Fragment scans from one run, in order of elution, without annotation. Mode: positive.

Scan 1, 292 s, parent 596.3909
```text
pk 99.044 550
pk 126.055 4487
pk 127.057 1211
pk 138.054 10000
pk 144.064 2556
pk 168.064 4336
pk 169.067 889
pk 186.075 4895
pk 204.087 9155
pk 207.142 584
pk 243.217 610
pk 357.279 2041
```

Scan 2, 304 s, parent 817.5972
```text
pk 229.156 321
pk 247.165 382
pk 319.236 316
pk 337.247 795
pk 338.258 540
pk 355.263 7515
pk 356.263 1570
pk 357.269 453
pk 373.273 10000
pk 374.275 4006
pk 375.276 739
```

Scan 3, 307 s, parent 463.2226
```text
pk 117.070 394
pk 195.117 248
pk 196.111 2305
pk 224.104 328
pk 252.137 10000
pk 253.139 2173
```

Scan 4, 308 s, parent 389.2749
```text
pk 105.069 7407
pk 107.085 3413
pk 119.085 5420
pk 133.100 4556
pk 143.085 7056
pk 145.099 4702
pk 157.102 5127
pk 159.117 4541
pk 169.100 4297
pk 171.116 3381
pk 183.116 4407
pk 185.132 4143
pk 197.130 4917
pk 211.148 3955
pk 225.163 3813
pk 227.142 5078
pk 235.147 3967
pk 245.153 4341
pk 317.226 5923
pk 335.234 10000
pk 336.238 3406
pk 353.247 9136
```

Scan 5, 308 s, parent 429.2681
```text
pk 145.098 4610
pk 238.122 10000
pk 245.154 4966
pk 336.248 4326
pk 353.241 4610
pk 354.253 7518
pk 427.214 9009
```

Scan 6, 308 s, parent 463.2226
```text
pk 117.071 546
pk 196.112 1472
pk 197.116 233
pk 224.103 610
pk 252.138 10000
pk 253.142 1588
pk 335.233 245
pk 445.220 303
```

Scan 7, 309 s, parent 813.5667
```text
pk 193.080 440
pk 245.151 512
pk 271.168 1273
pk 317.223 525
pk 335.241 1726
pk 336.240 492
pk 353.248 10000
pk 354.252 2179
pk 355.264 1654
pk 356.273 906
pk 371.259 3313
pk 372.261 1516
pk 374.270 623
pk 389.268 6753
pk 390.272 1339
```

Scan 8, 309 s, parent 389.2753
```text
pk 95.085 5225
pk 105.069 3120
pk 133.100 4922
pk 143.085 4062
pk 145.100 6528
pk 147.117 3394
pk 157.101 5757
pk 159.117 3320
pk 169.101 4509
pk 183.116 3674
pk 185.133 3660
pk 197.131 5815
pk 199.148 3430
pk 209.131 5215
pk 211.147 4136
pk 223.150 3430
pk 225.163 3220
pk 227.143 3955
pk 235.147 3464
pk 317.225 4661
pk 335.237 7437
pk 353.246 10000
```

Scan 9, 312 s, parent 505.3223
```text
pk 220.915 9512
pk 312.966 10000
pk 375.153 9512
```

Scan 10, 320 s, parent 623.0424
```text
pk 289.942 537
pk 329.959 426
pk 331.954 928
pk 351.965 667
pk 393.970 1803
pk 413.974 842
pk 415.971 1015
pk 455.989 1455
pk 457.982 728
pk 475.995 2095
pk 477.989 3992
pk 540.006 10000
pk 541.008 1149
pk 558.016 3138
```

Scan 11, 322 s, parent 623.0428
```text
pk 289.942 615
pk 290.926 384
pk 331.953 894
pk 351.963 476
pk 353.953 523
pk 393.970 2104
pk 395.970 381
pk 413.977 954
pk 415.973 1070
pk 455.987 1611
pk 457.981 613
pk 475.994 1906
pk 477.989 4349
pk 478.987 467
pk 540.004 10000
pk 541.005 1056
pk 558.017 2854
pk 559.015 384
```

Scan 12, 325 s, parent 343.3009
```text
pk 71.085 574
pk 95.086 1025
pk 109.104 992
pk 137.094 484
pk 183.173 1788
pk 240.233 10000
pk 241.235 1050
```

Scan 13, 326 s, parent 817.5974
```text
pk 337.253 394
pk 355.263 10000
pk 356.266 2610
pk 357.269 338
pk 373.273 9141
pk 374.277 2593
pk 375.280 332
pk 391.284 417
```

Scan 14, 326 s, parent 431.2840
```text
pk 93.069 1316
pk 133.100 1403
pk 145.100 2011
pk 147.116 1302
pk 159.115 1321
pk 161.132 1113
pk 185.131 1601
pk 199.149 1615
pk 213.164 1853
pk 227.176 1276
pk 239.180 1118
pk 245.152 2113
pk 247.168 1205
pk 255.207 1122
pk 355.263 10000
pk 356.266 3965
pk 357.269 1958
pk 393.209 5668
pk 394.214 2874
pk 411.221 7252
pk 412.225 3515
pk 429.231 8411
```

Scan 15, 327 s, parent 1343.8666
```text
pk 431.276 394
pk 839.565 10000
pk 840.568 5278
pk 841.572 1409
pk 842.571 269
```

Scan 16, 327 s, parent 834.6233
```text
pk 355.263 2157
pk 356.266 540
pk 373.273 2798
pk 374.277 778
pk 391.284 319
pk 426.321 1403
pk 427.323 394
pk 431.277 10000
pk 432.281 1236
pk 449.287 260
pk 817.581 213
```

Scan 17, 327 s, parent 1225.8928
```text
pk 355.263 959
pk 356.267 231
pk 373.274 3530
pk 374.277 878
pk 391.284 557
pk 781.562 251
pk 799.573 1186
pk 800.577 612
pk 817.583 10000
pk 818.587 5322
pk 819.589 1415
pk 820.590 243
```

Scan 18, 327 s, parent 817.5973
```text
pk 337.253 380
pk 355.263 10000
pk 356.266 2681
pk 357.270 368
pk 373.274 8442
pk 374.277 2456
pk 375.280 296
pk 391.284 341
```

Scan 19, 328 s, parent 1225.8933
```text
pk 355.263 1180
pk 356.266 310
pk 373.274 4651
pk 374.276 1118
pk 391.285 660
pk 781.563 358
pk 799.573 1571
pk 800.579 792
pk 817.583 10000
pk 818.587 5386
pk 819.592 1514
pk 820.590 259
```

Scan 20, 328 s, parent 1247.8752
```text
pk 373.273 230
pk 426.321 720
pk 427.325 449
pk 431.277 3088
pk 432.281 783
pk 817.586 621
pk 818.587 1127
pk 819.590 568
pk 835.613 373
pk 839.565 10000
pk 840.569 5190
pk 841.571 1434
pk 842.575 232
```

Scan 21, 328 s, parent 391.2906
```text
pk 93.069 2053
pk 95.085 2454
pk 105.069 3884
pk 107.085 3870
pk 109.100 2063
pk 119.085 3047
pk 121.100 1699
pk 131.085 1925
pk 133.100 2942
pk 145.100 3525
pk 147.116 2388
pk 157.100 1832
pk 159.116 5059
pk 161.132 3977
pk 171.116 1851
pk 185.131 2103
pk 199.146 2029
pk 213.163 7437
pk 227.179 1577
pk 245.153 2056
pk 355.263 10000
pk 356.265 2101
```

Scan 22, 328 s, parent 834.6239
```text
pk 355.263 2327
pk 356.266 552
pk 373.274 3269
pk 374.277 883
pk 391.286 367
pk 426.321 1681
pk 427.326 468
pk 431.277 10000
pk 432.280 1251
pk 449.286 288
```

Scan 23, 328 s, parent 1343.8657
```text
pk 431.277 275
pk 839.565 10000
pk 840.569 5298
pk 841.572 1256
pk 842.574 339
```

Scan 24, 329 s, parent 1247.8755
```text
pk 373.277 207
pk 426.320 762
pk 427.327 494
pk 431.276 2974
pk 432.281 809
pk 817.580 497
pk 818.586 1088
pk 819.585 444
pk 834.604 261
pk 835.613 446
pk 839.565 10000
pk 840.566 5356
pk 841.571 1462
pk 842.575 312
```

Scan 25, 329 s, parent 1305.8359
```text
pk 431.274 206
pk 489.236 3276
pk 490.236 841
pk 491.231 731
pk 839.581 995
pk 840.572 1488
pk 841.572 686
pk 861.558 444
pk 862.548 367
pk 897.524 10000
pk 898.526 5156
pk 899.526 4270
pk 900.530 1383
pk 901.522 279
```

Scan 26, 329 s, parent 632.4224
```text
pk 186.081 428
pk 211.105 327
pk 223.094 583
pk 337.261 453
pk 345.154 312
pk 355.262 10000
pk 356.267 2203
pk 373.274 4109
pk 374.278 1414
pk 401.260 287
pk 410.262 428
pk 428.273 583
pk 428.761 765
pk 431.273 2274
pk 432.282 1147
pk 437.273 382
pk 447.238 895
pk 459.358 649
pk 465.256 810
pk 466.257 392
pk 629.309 518
pk 630.409 533
```

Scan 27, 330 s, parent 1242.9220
```text
pk 373.273 690
pk 374.273 235
pk 426.321 3594
pk 427.321 597
pk 431.274 2473
pk 800.599 249
pk 817.584 4636
pk 818.583 2496
pk 819.597 690
pk 834.612 3076
pk 835.607 925
pk 839.565 10000
pk 840.567 3342
pk 841.582 368
pk 875.013 202
```

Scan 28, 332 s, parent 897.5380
```text
pk 431.283 584
pk 432.286 1099
pk 453.259 552
pk 489.234 10000
pk 489.315 2465
pk 490.208 393
pk 490.243 1322
pk 490.319 871
pk 491.237 2327
pk 492.236 1009
pk 535.787 329
pk 861.541 526
```

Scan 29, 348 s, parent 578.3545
```text
pk 188.071 442
pk 413.267 1093
pk 560.334 900
pk 578.346 10000
```

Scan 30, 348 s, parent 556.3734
```text
pk 119.084 1154
pk 120.081 8179
pk 135.114 1094
pk 147.116 1051
pk 159.116 1136
pk 166.085 10000
pk 167.089 2710
pk 183.116 1367
pk 199.146 1034
pk 209.132 4265
pk 211.148 1572
pk 213.163 2830
pk 225.163 1299
pk 227.142 4248
pk 237.162 1572
pk 255.174 1829
pk 319.239 3120
pk 337.253 9546
pk 338.259 3127
pk 355.266 1068
pk 502.335 4973
pk 503.328 1837
```

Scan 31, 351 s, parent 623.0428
```text
pk 269.936 741
pk 289.938 570
pk 331.953 625
pk 351.961 617
pk 393.969 1647
pk 395.969 463
pk 413.977 779
pk 415.971 1185
pk 455.986 1394
pk 457.983 565
pk 475.991 1817
pk 477.988 3301
pk 540.005 10000
pk 541.010 1406
pk 558.017 2600
```

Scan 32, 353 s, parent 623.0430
```text
pk 331.954 517
pk 351.957 750
pk 352.946 472
pk 353.959 454
pk 373.965 573
pk 393.969 1823
pk 413.981 814
pk 415.971 1281
pk 455.988 1685
pk 457.980 701
pk 475.994 1368
pk 477.990 3474
pk 540.008 10000
pk 541.007 1211
pk 558.015 3039
```

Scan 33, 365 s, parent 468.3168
```text
pk 104.106 2654
pk 123.116 581
pk 124.998 1156
pk 155.080 445
pk 163.014 465
pk 184.073 10000
pk 185.076 1204
pk 285.244 704
pk 332.913 431
pk 450.300 513
pk 468.316 1183
```

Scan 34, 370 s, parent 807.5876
```text
pk 357.278 872
pk 358.283 296
pk 415.281 10000
pk 416.284 2976
pk 417.287 303
pk 433.292 1005
pk 434.297 378
```

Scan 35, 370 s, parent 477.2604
```text
pk 195.137 250
pk 197.081 220
pk 395.226 1508
pk 396.231 734
pk 413.236 2383
pk 414.240 970
pk 415.279 581
pk 416.292 203
pk 431.245 10000
pk 432.250 2742
pk 433.247 646
pk 449.257 7676
pk 450.263 2603
pk 451.265 264
pk 453.253 220
pk 467.266 314
pk 468.254 237
pk 472.285 328
```

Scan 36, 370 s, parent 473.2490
```text
pk 80.947 1002
pk 123.081 367
pk 159.114 391
pk 184.065 362
pk 253.107 403
pk 273.116 367
pk 280.116 338
pk 395.224 3271
pk 413.234 4358
pk 414.240 433
pk 415.278 936
pk 431.245 10000
pk 432.247 1517
pk 449.257 8208
pk 450.262 1364
pk 467.263 735
pk 468.272 510
```

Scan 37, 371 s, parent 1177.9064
```text
pk 357.279 10000
pk 358.282 2639
pk 359.284 404
pk 375.289 3496
pk 376.294 832
pk 393.299 710
pk 749.572 320
pk 785.594 1575
pk 786.597 911
pk 787.601 252
```

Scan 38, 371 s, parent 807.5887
```text
pk 357.278 1324
pk 358.282 382
pk 415.282 10000
pk 416.285 2891
pk 417.289 521
pk 433.294 1021
pk 434.293 231
pk 805.535 229
```

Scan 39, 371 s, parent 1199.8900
```text
pk 357.276 258
pk 415.282 10000
pk 416.285 2607
pk 417.287 435
pk 433.291 945
pk 434.295 272
pk 611.429 410
pk 611.931 286
pk 612.435 208
pk 807.575 2710
pk 808.579 1410
pk 809.579 387
```

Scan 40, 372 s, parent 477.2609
```text
pk 82.946 273
pk 123.080 277
pk 247.163 239
pk 251.126 303
pk 357.276 453
pk 395.225 3333
pk 396.226 875
pk 397.252 277
pk 413.233 3491
pk 414.236 1493
pk 431.246 10000
pk 432.251 2761
pk 433.247 460
pk 440.250 258
pk 449.257 8818
pk 450.262 2488
pk 451.268 251
pk 453.252 269
pk 467.265 913
pk 468.276 217
```

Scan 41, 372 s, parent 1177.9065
```text
pk 339.271 273
pk 357.279 10000
pk 358.282 2805
pk 359.287 490
pk 375.289 3455
pk 376.294 991
pk 393.301 584
pk 394.306 275
pk 749.576 236
pk 750.579 242
pk 785.595 1429
pk 786.597 765
pk 787.600 315
```

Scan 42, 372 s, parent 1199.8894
```text
pk 415.282 10000
pk 416.285 2529
pk 417.289 501
pk 433.293 853
pk 807.577 2620
pk 808.571 1302
pk 809.578 575
```

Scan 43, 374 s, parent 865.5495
```text
pk 416.273 533
pk 433.293 551
pk 473.240 10000
pk 474.242 1865
pk 475.198 561
pk 475.244 3879
pk 476.230 524
pk 618.888 542
pk 628.124 616
```

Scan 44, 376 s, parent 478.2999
```text
pk 80.947 225
pk 82.944 298
pk 124.998 309
pk 184.074 850
pk 233.112 267
pk 306.279 10000
pk 307.280 3203
pk 308.278 548
pk 395.225 742
pk 413.234 1217
pk 414.234 371
pk 431.245 2053
pk 432.247 714
pk 437.267 319
pk 441.135 239
pk 449.258 2327
pk 450.258 669
pk 468.277 229
```

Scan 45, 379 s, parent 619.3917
```text
pk 329.954 332
pk 331.955 576
pk 351.962 957
pk 352.948 329
pk 353.955 822
pk 373.969 364
pk 391.979 384
pk 393.971 1510
pk 395.967 264
pk 413.975 1088
pk 414.945 278
pk 415.972 1383
pk 443.343 281
pk 455.987 1638
pk 457.986 536
pk 475.992 1750
pk 477.989 4500
pk 478.988 370
pk 540.006 10000
pk 541.008 1071
pk 558.017 3096
pk 602.025 344
```

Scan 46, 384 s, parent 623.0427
```text
pk 289.937 377
pk 331.953 762
pk 351.956 825
pk 353.954 424
pk 373.967 499
pk 393.969 1743
pk 413.975 1165
pk 415.971 806
pk 455.986 2000
pk 457.981 805
pk 475.993 1897
pk 477.990 3624
pk 540.006 10000
pk 541.007 1183
pk 558.015 3454
```

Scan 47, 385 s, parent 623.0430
```text
pk 331.956 570
pk 353.957 480
pk 393.971 1858
pk 413.977 770
pk 415.973 1117
pk 455.988 1897
pk 457.979 455
pk 475.996 1639
pk 477.990 3209
pk 478.984 485
pk 494.001 432
pk 540.005 10000
pk 541.011 898
pk 558.016 3003
```

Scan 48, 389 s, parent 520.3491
```text
pk 86.097 829
pk 104.106 3245
pk 124.999 1033
pk 184.073 10000
pk 185.075 802
pk 337.275 425
pk 502.328 376
```

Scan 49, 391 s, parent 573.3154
```text
pk 85.101 671
pk 95.084 550
pk 98.983 1140
pk 109.101 448
pk 155.011 1764
pk 173.018 414
pk 179.068 495
pk 197.074 393
pk 198.973 448
pk 239.239 732
pk 313.272 10000
pk 314.277 3208
pk 314.960 495
pk 335.073 665
```

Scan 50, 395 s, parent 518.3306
```text
pk 81.071 618
pk 83.086 480
pk 86.096 936
pk 95.084 1001
pk 99.117 529
pk 104.107 1456
pk 146.981 9561
pk 184.073 4883
pk 313.274 10000
pk 314.275 1887
pk 315.281 732
pk 459.249 4043
pk 460.247 594
```

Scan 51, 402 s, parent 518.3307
```text
pk 86.095 1055
pk 104.106 4204
pk 146.981 2632
pk 176.991 206
pk 184.074 269
pk 313.274 1736
pk 314.276 512
pk 415.226 350
pk 459.248 10000
pk 460.251 2273
pk 461.253 425
```

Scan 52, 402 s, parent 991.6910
```text
pk 104.107 2162
pk 105.107 358
pk 496.340 10000
pk 497.342 2394
pk 518.321 1835
pk 519.325 1109
pk 534.287 292
pk 599.438 620
pk 946.899 323
pk 991.677 4209
```

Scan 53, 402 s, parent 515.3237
```text
pk 86.095 533
pk 104.107 5195
pk 146.981 740
pk 313.273 496
pk 415.223 278
pk 459.248 10000
pk 460.251 1873
pk 478.331 264
```

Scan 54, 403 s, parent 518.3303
```text
pk 86.095 576
pk 104.106 4663
pk 146.981 2438
pk 176.993 226
pk 184.072 327
pk 313.273 1742
pk 314.274 242
pk 415.224 422
pk 459.246 10000
pk 460.250 2246
pk 461.251 400
pk 518.325 1041
```

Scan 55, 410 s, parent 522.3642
```text
pk 86.095 1049
pk 104.106 3093
pk 124.999 520
pk 184.073 10000
pk 185.075 847
pk 258.108 202
pk 339.288 479
pk 504.346 219
```

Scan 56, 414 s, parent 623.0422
```text
pk 125.991 371
pk 289.943 678
pk 329.961 444
pk 331.954 1283
pk 351.961 634
pk 393.968 1233
pk 395.969 433
pk 413.976 966
pk 415.972 801
pk 455.985 1468
pk 475.990 1478
pk 477.989 2799
pk 478.987 460
pk 540.005 8295
pk 541.008 811
pk 558.019 2267
pk 623.033 10000
```

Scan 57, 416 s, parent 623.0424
```text
pk 311.944 355
pk 331.954 1024
pk 333.952 390
pk 351.961 522
pk 353.956 339
pk 393.968 1591
pk 411.978 454
pk 413.976 962
pk 415.972 1127
pk 455.991 1809
pk 457.984 581
pk 475.994 1925
pk 477.988 3324
pk 540.008 8717
pk 541.005 971
pk 558.016 3390
pk 623.033 10000
```

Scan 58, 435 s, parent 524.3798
```text
pk 86.096 1155
pk 105.110 351
pk 124.998 459
pk 173.019 514
pk 181.081 375
pk 184.073 10000
pk 185.077 662
pk 237.110 286
pk 341.310 2163
pk 342.305 415
pk 423.285 296
pk 465.234 430
```

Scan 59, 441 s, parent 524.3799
```text
pk 86.095 609
pk 104.106 3889
pk 123.040 279
pk 124.999 269
pk 184.072 10000
pk 185.076 651
pk 341.302 736
pk 506.363 350
```

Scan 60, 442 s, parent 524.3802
```text
pk 86.096 709
pk 104.107 4033
pk 124.999 660
pk 184.073 10000
pk 185.075 444
pk 258.111 400
pk 341.305 775
pk 342.317 228
pk 506.364 267
```

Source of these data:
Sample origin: Homo sapiens
Mass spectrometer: maXis
Clinical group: Crohn's disease
Material: feces
Title: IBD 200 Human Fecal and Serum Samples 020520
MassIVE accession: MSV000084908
